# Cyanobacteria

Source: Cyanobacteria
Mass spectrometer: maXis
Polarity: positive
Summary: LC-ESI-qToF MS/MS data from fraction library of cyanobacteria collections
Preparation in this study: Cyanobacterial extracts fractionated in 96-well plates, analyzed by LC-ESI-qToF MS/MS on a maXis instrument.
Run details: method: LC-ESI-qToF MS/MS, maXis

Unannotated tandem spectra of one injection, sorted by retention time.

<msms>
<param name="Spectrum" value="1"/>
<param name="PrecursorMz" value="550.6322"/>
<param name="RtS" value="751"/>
<masses>550.6271 538.0258 486.2931 483.4622 482.2589 481.2576 471.9314 432.1255 379.9519 357.1421 355.2003 333.8954 331.2135 298.3554 282.3073 270.2834 265.1840 254.2831 241.2679 226.9474 226.2509 222.1951 177.1100 158.9845 130.1596 127.0654 127.0362 119.8769</masses>
<heights>100 14 13 11 11 41 13 12 11 12 11 13 11 14 13 11 12 12 11 25 13 11 12 11 23 14 14 12</heights>
</msms>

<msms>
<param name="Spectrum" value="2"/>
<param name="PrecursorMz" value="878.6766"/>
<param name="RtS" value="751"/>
<masses>878.6761 876.7136 875.7014 815.5278 790.4221 775.6811 672.6441 605.8992 597.4863 566.9013 430.9161 401.9452 362.9368 343.1448 336.9324 265.9660 255.2356 253.0719 231.0806 229.0159 227.9568 226.9547 216.9281 171.9033 158.9838 158.9643 141.0514 136.1199</masses>
<heights>100 7 7 11 7 7 10 7 7 9 7 9 8 7 11 21 7 7 7 7 6 28 6 7 6 14 8 8</heights>
</msms>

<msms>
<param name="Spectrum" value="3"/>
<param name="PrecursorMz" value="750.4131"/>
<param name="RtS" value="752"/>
<masses>750.4097 747.8596 746.8512 734.4085 713.3893 712.3899 711.9686 711.3864 710.3897 709.3874 709.1319 695.3555 693.3450 685.4304 653.3236 637.2931 631.4585 529.8190 515.9214 475.1417 465.2251 430.9218 396.9036 333.1725 315.0521 307.9814 242.9303 206.1097</masses>
<heights>5 3 5 3 3 15 3 53 39 100 3 5 3 3 3 2 3 3 4 3 3 3 2 3 3 3 3 3</heights>
</msms>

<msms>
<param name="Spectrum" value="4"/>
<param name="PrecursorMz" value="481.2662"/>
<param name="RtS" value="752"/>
<masses>481.2657 479.5201 479.3197 479.2495 478.1894 475.3065 447.2869 441.3038 437.3714 431.8452 419.2175 413.2679 381.1521 343.1448 337.1328 319.1488 278.1563 259.1902 245.0007 233.0998 226.9635 214.2223 206.9276 172.1173 129.9887</masses>
<heights>100 5 5 5 5 7 7 14 6 6 6 6 7 5 5 7 5 6 5 6 6 6 6 6 7</heights>
</msms>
